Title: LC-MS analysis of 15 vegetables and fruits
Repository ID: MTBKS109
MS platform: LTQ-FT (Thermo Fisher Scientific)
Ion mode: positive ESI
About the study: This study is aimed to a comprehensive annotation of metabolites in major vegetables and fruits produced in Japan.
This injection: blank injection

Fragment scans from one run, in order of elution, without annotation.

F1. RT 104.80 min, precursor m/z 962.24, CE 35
(546.94,1000);
(943.61,888);
(683.14,766);
(904.81,676);
(480.02,649);
(707.74,646);
(771.14,640);
(787.25,553);
(943.01,551);
(680.47,531);
(927.71,492);
(894.27,477);
(901.97,452);
(686.74,427)

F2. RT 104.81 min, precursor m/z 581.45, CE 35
(563.48,1000);
(549.27,964);
(550.18,529);
(562.61,454);
(521.65,260);
(532.33,213);
(531.35,184);
(564.46,173);
(507.36,156);
(545.37,147);
(351.33,141);
(534.52,128);
(511.19,125);
(535.47,120)

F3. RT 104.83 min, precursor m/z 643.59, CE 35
(335.37,1000);
(625.47,329);
(336.44,295);
(626.37,82);
(594.09,69);
(599.43,68);
(370.87,66);
(585.55,66);
(308.28,65);
(576.79,60);
(445.86,53);
(279.09,53);
(600.48,49);
(372.08,47)

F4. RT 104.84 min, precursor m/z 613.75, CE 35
(307.42,1000);
(564.41,821);
(595.31,771);
(582.26,625);
(577.85,328);
(596.34,294);
(509.61,263);
(578.67,223);
(325.47,185);
(581.59,164);
(487.60,159);
(517.06,154);
(305.47,144);
(577.14,143)

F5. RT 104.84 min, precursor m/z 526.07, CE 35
(508.18,1000);
(509.32,665);
(494.45,581);
(484.72,547);
(507.43,530);
(465.45,302);
(495.36,284);
(481.05,275);
(243.29,229);
(235.73,215);
(467.01,176);
(177.06,172);
(250.86,167);
(459.21,164)

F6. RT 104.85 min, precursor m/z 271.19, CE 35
(253.13,1000);
(254.28,336);
(180.86,273);
(198.08,242);
(213.18,231);
(189.05,190);
(113.11,159);
(271.16,159);
(214.90,157);
(122.88,149);
(182.99,148);
(211.24,145);
(195.99,136);
(243.54,127)

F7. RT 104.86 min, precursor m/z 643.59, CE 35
(335.34,1000);
(336.39,484);
(625.41,277);
(337.26,109);
(372.00,105);
(286.83,101);
(370.87,92);
(626.32,83);
(612.08,81);
(225.13,75);
(593.88,67);
(552.86,64);
(594.52,63);
(585.74,60)

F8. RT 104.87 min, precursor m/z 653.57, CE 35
(383.23,1000);
(384.23,626);
(605.45,569);
(623.35,425);
(637.17,384);
(636.39,381);
(587.27,381);
(219.08,268);
(369.17,261);
(389.31,244);
(402.31,212);
(371.25,191);
(545.46,187);
(345.13,179)

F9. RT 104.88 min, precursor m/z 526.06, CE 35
(507.51,1000);
(495.35,784);
(508.55,721);
(327.42,600);
(293.58,403);
(480.09,359);
(462.53,291);
(367.35,289);
(377.26,282);
(459.48,245);
(484.96,233);
(227.15,226);
(467.30,226);
(463.39,220)

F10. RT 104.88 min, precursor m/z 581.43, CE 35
(549.34,1000);
(563.39,709);
(564.28,301);
(562.65,248);
(550.22,219);
(435.32,187);
(353.06,184);
(545.67,180);
(423.02,165);
(523.23,159);
(419.33,129);
(389.19,122);
(285.31,121);
(534.92,116)

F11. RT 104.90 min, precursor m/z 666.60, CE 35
(649.58,1000);
(618.40,988);
(311.29,540);
(600.35,424);
(621.38,381);
(636.43,290);
(617.29,277);
(490.30,259);
(313.31,231);
(336.41,199);
(648.31,198);
(454.16,189);
(603.44,184);
(635.49,183)

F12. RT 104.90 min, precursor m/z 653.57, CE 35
(383.32,1000);
(605.23,882);
(636.36,676);
(587.48,435);
(355.26,349);
(401.12,324);
(190.94,302);
(637.16,287);
(369.23,281);
(384.25,275);
(201.05,270);
(389.24,235);
(611.48,198);
(341.48,177)

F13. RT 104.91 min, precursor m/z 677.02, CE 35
(658.74,1000);
(659.57,395);
(617.49,291);
(627.13,262);
(487.29,246);
(644.91,245);
(618.62,224);
(436.24,194);
(559.63,185);
(499.96,170);
(641.34,162);
(630.65,162);
(325.27,160);
(433.46,158)

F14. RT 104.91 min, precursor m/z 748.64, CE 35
(730.37,1000);
(475.62,397);
(717.32,365);
(688.42,354);
(703.28,350);
(685.46,285);
(699.83,273);
(494.52,262);
(683.94,243);
(681.23,241);
(421.73,232);
(508.26,197);
(698.89,182);
(460.57,180)

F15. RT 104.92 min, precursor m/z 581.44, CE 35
(563.26,1000);
(549.36,801);
(564.27,383);
(550.46,292);
(320.65,130);
(518.47,112);
(507.50,111);
(211.94,105);
(523.47,99);
(531.31,98);
(403.20,97);
(251.14,93);
(493.19,90);
(477.47,90)

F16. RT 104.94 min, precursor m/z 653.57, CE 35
(383.32,1000);
(636.32,666);
(384.21,604);
(637.32,411);
(605.38,356);
(587.36,353);
(623.25,328);
(218.97,215);
(591.30,214);
(215.02,213);
(401.21,172);
(355.25,169);
(402.31,135);
(200.95,111)

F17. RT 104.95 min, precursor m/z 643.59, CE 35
(335.39,1000);
(336.49,822);
(626.32,799);
(626.96,730);
(337.31,641);
(595.07,594);
(577.07,430);
(612.63,408);
(327.25,315);
(370.87,289);
(609.17,244);
(608.43,242);
(427.15,237);
(357.27,223)

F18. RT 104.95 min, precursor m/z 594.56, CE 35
(576.54,1000);
(577.56,211);
(330.26,129);
(534.39,50);
(563.45,41);
(340.30,37)

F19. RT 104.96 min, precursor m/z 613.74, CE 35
(307.36,1000);
(595.35,794);
(564.19,491);
(596.40,481);
(582.50,381);
(281.95,296);
(281.06,289);
(577.13,242);
(308.47,231);
(553.47,218);
(546.39,212);
(451.12,135);
(581.35,129);
(554.41,117)

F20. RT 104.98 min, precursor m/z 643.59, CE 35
(336.47,1000);
(335.42,979);
(626.69,855);
(577.42,513);
(595.24,271);
(613.05,266);
(337.44,260);
(372.98,242);
(594.50,235);
(600.35,225);
(559.48,211);
(541.43,186);
(378.52,173);
(395.04,169)

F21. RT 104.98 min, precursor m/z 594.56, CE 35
(576.59,1000);
(577.61,189);
(330.25,105);
(534.44,47);
(563.39,40)

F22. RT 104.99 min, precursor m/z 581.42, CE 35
(563.35,1000);
(549.48,595);
(564.25,539);
(550.23,453);
(531.38,302);
(532.48,239);
(535.44,236);
(282.96,156);
(562.47,142);
(537.47,136);
(343.26,129);
(337.00,112);
(279.04,108);
(521.44,97)

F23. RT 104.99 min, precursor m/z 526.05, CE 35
(507.26,1000);
(508.21,724);
(484.82,544);
(337.28,421);
(478.15,367);
(283.06,312);
(479.63,263);
(444.12,253);
(462.37,238);
(194.69,237);
(490.45,217);
(418.42,214);
(469.35,208);
(222.90,197)

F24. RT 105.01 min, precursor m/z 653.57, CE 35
(383.30,1000);
(635.42,407);
(201.05,287);
(401.11,263);
(634.67,233);
(604.16,224);
(389.26,221);
(355.26,170);
(369.17,154);
(331.18,137);
(371.19,129);
(333.27,128);
(636.26,118);
(186.90,112)

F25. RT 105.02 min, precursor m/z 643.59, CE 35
(336.27,1000);
(335.43,861);
(594.95,587);
(337.40,580);
(627.04,454);
(626.16,373);
(577.22,308);
(419.11,212);
(541.19,188);
(325.27,174);
(308.43,149);
(357.25,132);
(545.43,132);
(188.90,128)

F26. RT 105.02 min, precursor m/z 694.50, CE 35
(663.28,1000);
(607.14,70);
(645.53,64)

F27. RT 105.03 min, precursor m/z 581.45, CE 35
(563.46,1000);
(549.46,879);
(564.33,457);
(550.44,283);
(532.54,267);
(531.35,238);
(295.32,189);
(535.34,182);
(395.25,156);
(361.20,146);
(354.25,141);
(507.34,140);
(517.26,137);
(358.97,126)

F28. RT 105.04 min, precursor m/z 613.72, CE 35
(307.60,1000);
(596.68,284);
(595.58,157);
(211.58,148);
(527.36,113);
(308.43,107);
(259.30,105);
(460.54,95);
(280.91,71)

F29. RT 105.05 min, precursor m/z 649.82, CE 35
(632.11,1000);
(518.21,253);
(367.20,196);
(613.68,170);
(532.41,161);
(281.19,156);
(631.17,142);
(248.95,134);
(411.22,115);
(473.74,112);
(383.48,112);
(369.50,86);
(591.38,75);
(335.23,65)

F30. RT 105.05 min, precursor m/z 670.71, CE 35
(652.52,1000);
(311.34,99);
(648.41,70);
(268.44,61);
(408.22,44);
(561.43,42);
(653.62,41);
(503.77,40);
(634.46,31);
(284.43,31)

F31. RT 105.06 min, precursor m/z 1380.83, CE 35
(1267.35,1000);
(804.73,316);
(1096.31,168);
(1361.98,107);
(1142.20,76)

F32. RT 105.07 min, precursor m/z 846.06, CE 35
(788.56,1000);
(564.55,926);
(389.93,817);
(810.84,802);
(404.06,793);
(818.11,725);
(666.98,682);
(827.76,662);
(561.93,624);
(608.67,603);
(505.53,467);
(715.70,452);
(609.39,405);
(836.36,398)

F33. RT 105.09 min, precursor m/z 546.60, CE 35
(296.29,1000);
(297.38,212);
(546.70,126);
(294.36,38)

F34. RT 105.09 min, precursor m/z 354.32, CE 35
(313.21,1000);
(331.06,376);
(295.29,56)

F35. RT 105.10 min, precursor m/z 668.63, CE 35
(311.23,1000);
(283.29,711);
(650.65,634);
(312.35,163);
(650.05,149);
(313.46,42);
(632.63,32)

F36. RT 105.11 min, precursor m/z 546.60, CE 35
(296.29,1000);
(546.63,346);
(297.32,188);
(298.32,132);
(294.30,52)

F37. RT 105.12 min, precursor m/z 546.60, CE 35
(296.29,1000);
(297.32,158);
(546.62,139);
(294.36,70)

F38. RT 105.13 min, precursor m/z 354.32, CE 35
(313.14,1000);
(331.12,317);
(295.12,71);
(330.46,31)

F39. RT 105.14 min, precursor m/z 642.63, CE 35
(335.36,1000);
(336.33,167);
(308.30,64)

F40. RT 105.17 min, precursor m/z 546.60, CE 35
(296.32,1000);
(297.29,169);
(546.72,116);
(528.13,64);
(294.22,63);
(504.93,46);
(537.59,41);
(529.06,39);
(500.25,38);
(525.75,36);
(534.07,33)

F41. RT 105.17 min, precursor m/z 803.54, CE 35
(413.31,1000);
(788.09,270);
(756.83,200);
(773.51,172);
(699.18,164);
(790.57,164);
(636.64,144);
(644.02,138);
(785.05,131);
(759.41,129);
(774.27,124);
(619.43,120);
(650.62,109);
(794.31,105)

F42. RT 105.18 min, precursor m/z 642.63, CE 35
(335.30,1000);
(336.35,179);
(308.45,55);
(624.64,39)

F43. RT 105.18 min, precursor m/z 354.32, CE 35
(313.06,1000);
(330.98,306);
(295.22,38)

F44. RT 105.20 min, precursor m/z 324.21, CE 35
(268.16,1000);
(282.80,73);
(212.06,35);
(303.70,32);
(305.94,31)

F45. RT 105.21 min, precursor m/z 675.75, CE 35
(657.06,1000);
(660.71,763);
(654.85,634);
(658.17,633);
(586.26,608);
(661.47,586);
(648.70,486);
(631.53,466);
(623.22,448);
(634.07,445);
(616.69,392);
(602.53,392);
(658.83,371);
(570.62,322)

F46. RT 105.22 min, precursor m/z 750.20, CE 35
(303.21,1000);
(723.06,830);
(713.94,812);
(734.59,710);
(729.16,683);
(732.29,634);
(731.28,569);
(675.80,540);
(532.51,515);
(741.30,500);
(750.48,458);
(665.48,452);
(659.51,378);
(646.21,350)

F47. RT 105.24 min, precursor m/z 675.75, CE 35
(656.90,1000);
(657.98,923);
(629.44,771);
(660.66,577);
(574.40,512);
(644.85,501);
(655.46,447);
(654.66,367);
(631.68,357);
(547.14,353);
(633.48,327);
(620.24,317);
(639.84,310);
(675.61,304)

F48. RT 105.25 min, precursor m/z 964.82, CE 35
(929.82,1000);
(949.28,677);
(895.03,398);
(844.25,294);
(951.71,252);
(964.97,229);
(940.64,206);
(755.32,204);
(941.25,191);
(620.38,177);
(854.89,177);
(723.24,175);
(718.09,124);
(877.56,124)

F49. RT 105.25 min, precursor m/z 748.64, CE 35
(730.12,1000);
(703.84,636);
(676.61,612);
(717.60,490);
(657.94,473);
(701.40,443);
(670.45,404);
(490.03,354);
(731.23,311);
(703.19,247);
(732.50,245);
(587.64,234);
(704.71,230);
(590.28,195)

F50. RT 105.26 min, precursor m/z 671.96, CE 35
(657.51,1000);
(625.62,728);
(650.36,637);
(626.90,628);
(659.97,583);
(611.83,581);
(615.07,531);
(630.64,521);
(581.77,516);
(501.24,442);
(633.07,432);
(662.88,413);
(617.96,382);
(654.05,362)

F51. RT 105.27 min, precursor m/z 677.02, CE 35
(658.62,1000);
(653.70,850);
(657.11,787);
(656.40,761);
(659.42,753);
(665.57,731);
(635.67,645);
(664.10,611);
(645.67,548);
(475.52,476);
(662.78,435);
(652.59,383);
(618.53,321);
(655.08,303)

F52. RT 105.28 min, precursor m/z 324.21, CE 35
(268.13,1000);
(305.89,43);
(282.86,43);
(211.96,39)

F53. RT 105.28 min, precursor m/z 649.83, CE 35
(629.06,1000);
(625.16,535);
(640.31,490);
(637.34,461);
(649.56,415);
(622.57,384);
(632.03,381);
(607.80,346);
(590.90,312);
(636.18,311);
(639.59,294);
(634.66,276);
(608.62,234);
(606.52,233)

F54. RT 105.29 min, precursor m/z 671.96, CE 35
(630.77,1000);
(648.40,830);
(649.30,673);
(627.31,634);
(650.47,491);
(641.14,476);
(575.83,469);
(585.18,466);
(658.89,416);
(629.36,387);
(663.43,384);
(651.38,370);
(653.92,368);
(628.33,318)

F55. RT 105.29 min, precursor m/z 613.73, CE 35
(307.34,1000);
(595.34,904);
(613.58,435);
(573.24,373);
(309.44,254);
(516.11,217);
(305.32,207);
(569.34,184);
(590.50,179);
(308.38,177);
(578.07,173);
(567.54,172);
(576.81,161);
(534.60,156)

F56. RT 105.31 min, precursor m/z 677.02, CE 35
(636.04,1000);
(667.36,897);
(645.01,842);
(642.18,826);
(632.66,749);
(664.15,717);
(615.75,655);
(658.46,650);
(659.20,608);
(591.34,519);
(545.74,510);
(617.98,496);
(549.87,468);
(506.55,449)

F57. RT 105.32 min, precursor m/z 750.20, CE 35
(732.23,1000);
(670.25,997);
(722.72,851);
(731.51,794);
(720.77,769);
(733.12,655);
(708.81,618);
(736.42,507);
(719.41,493);
(461.11,466);
(740.72,409);
(704.94,388);
(646.40,382);
(728.20,374)

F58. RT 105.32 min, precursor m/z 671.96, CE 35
(651.17,1000);
(648.68,922);
(653.41,912);
(636.16,755);
(631.41,723);
(624.74,693);
(618.41,692);
(646.48,626);
(622.14,599);
(613.65,536);
(663.10,535);
(659.99,531);
(625.80,522);
(592.80,496)

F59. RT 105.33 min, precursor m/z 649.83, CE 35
(631.48,1000);
(592.53,585);
(640.87,516);
(608.94,504);
(636.06,476);
(614.02,471);
(608.15,457);
(606.11,313);
(635.15,305);
(628.08,301);
(532.28,301);
(603.69,282);
(616.72,240);
(519.55,229)

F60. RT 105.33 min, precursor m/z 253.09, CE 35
(234.82,1000);
(211.94,390);
(150.94,376);
(225.09,363);
(243.68,278);
(253.16,264);
(208.91,248);
(211.14,158);
(172.79,136);
(232.02,128);
(235.99,126);
(244.34,125);
(241.07,118);
(207.07,118)
